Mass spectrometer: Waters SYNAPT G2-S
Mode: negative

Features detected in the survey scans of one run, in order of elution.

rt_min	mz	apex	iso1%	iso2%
1.13	353.049	3.6e2	-	-
1.13	207.014	3.2e2	-	-
1.13	239.066	3.2e2	-	-
1.13	138.020	3.2e2	-	-
1.15	142.050	4.3e3	-	-
1.15	217.976	2.0e3	-	-
1.15	424.050	1.7e3	-	-
1.15	217.035	1.5e3	-	-
1.15	100.040	1.4e3	-	-
1.15	199.024	1.4e3	-	-
1.15	287.136	1.2e3	-	-
1.15	368.061	1.2e3	-	-
1.15	483.070	1.0e3	-	-
1.15	186.040	9.5e2	-	-
1.15	286.103	9.0e2	-	-
1.15	295.103	8.9e2	-	-
1.15	188.986	8.5e2	-	-
1.15	287.042	7.8e2	-	-
1.15	127.040	6.1e2	-	-
1.15	325.054	6.0e2	-	-
1.17	357.086	2.9e3	14	-
1.17	130.051	2.7e3	-	-
1.17	286.003	1.9e3	-	-
1.17	179.046	1.6e3	-	-
1.17	218.049	1.4e3	-	-
1.17	300.072	1.4e3	-	-
1.17	183.028	1.0e3	-	-
1.17	232.048	9.8e2	-	-
1.17	165.055	9.2e2	-	-
1.17	155.035	8.8e2	-	-
1.17	222.044	8.7e2	-	-
1.17	232.083	8.5e2	-	-
1.17	305.051	7.5e2	-	-
1.17	135.056	7.3e2	-	-
1.17	355.067	6.9e2	-	-
1.17	150.032	6.4e2	-	-
1.17	174.059	5.2e2	-	-
1.17	140.071	5.2e2	-	-
1.17	121.029	4.5e2	-	-
1.17	292.087	2.6e2	-	-
1.19	524.113	4.8e3	22	-
1.19	206.996	3.8e3	-	-
1.19	115.040	3.6e3	9	-
1.19	283.088	1.0e3	-	-
1.19	234.044	1.0e3	-	-
1.19	181.012	9.6e2	-	-
1.19	277.093	7.6e2	-	-
1.19	815.321	7.1e2	-	-
1.19	196.985	6.8e2	-	-
1.19	197.045	6.7e2	-	-
1.19	339.086	4.7e2	-	-
1.19	246.098	4.5e2	-	-
1.19	365.157	4.2e2	-	-
1.19	309.022	3.8e2	-	-
1.19	112.040	3.8e2	-	-
1.19	337.123	3.7e2	-	-
1.19	111.044	3.5e2	-	-
1.19	151.984	3.3e2	-	-
1.20	200.056	3.5e3	-	-
1.20	101.024	1.6e3	-	-
1.20	156.067	1.4e3	-	-
1.20	187.024	1.4e3	-	-
1.20	328.068	8.1e2	-	-
1.20	254.067	7.4e2	-	-
1.20	152.035	5.0e2	-	-
1.20	317.083	4.7e2	-	-
1.20	295.044	4.7e2	-	-
1.20	123.008	4.7e2	-	-
1.20	367.028	3.3e2	-	-
1.22	301.056	4.9e3	-	-
1.22	319.067	4.7e3	-	-
1.22	218.067	3.3e3	-	-
1.22	170.046	2.6e3	-	-
1.22	418.970	2.5e3	-	-
1.22	402.995	2.0e3	-	-
1.22	329.052	1.7e3	-	-
1.22	188.056	1.6e3	-	-
1.22	227.104	1.3e3	-	-
1.22	126.055	8.3e2	-	-
1.22	279.018	6.6e2	-	-
1.22	304.103	6.4e2	-	-
1.22	365.044	5.3e2	-	-
1.22	295.130	4.4e2	-	-
1.22	323.038	3.8e2	-	-
1.22	276.108	3.3e2	-	-
1.22	120.012	3.0e2	-	-
1.22	146.045	2.6e2	-	-
1.24	289.057	5.1e3	-	-
1.24	222.991	4.5e3	-	-
1.24	308.081	3.5e3	-	-
1.24	162.023	3.1e3	-	-
1.24	493.083	3.0e3	-	-
1.24	172.061	1.9e3	-	-
1.24	170.082	1.8e3	-	-
1.24	257.078	1.4e3	-	-
1.24	223.108	1.4e3	-	-
1.24	363.096	6.1e2	-	-
1.24	212.056	4.2e2	-	-
1.24	241.082	3.6e2	-	-
1.24	166.975	3.3e2	-	-
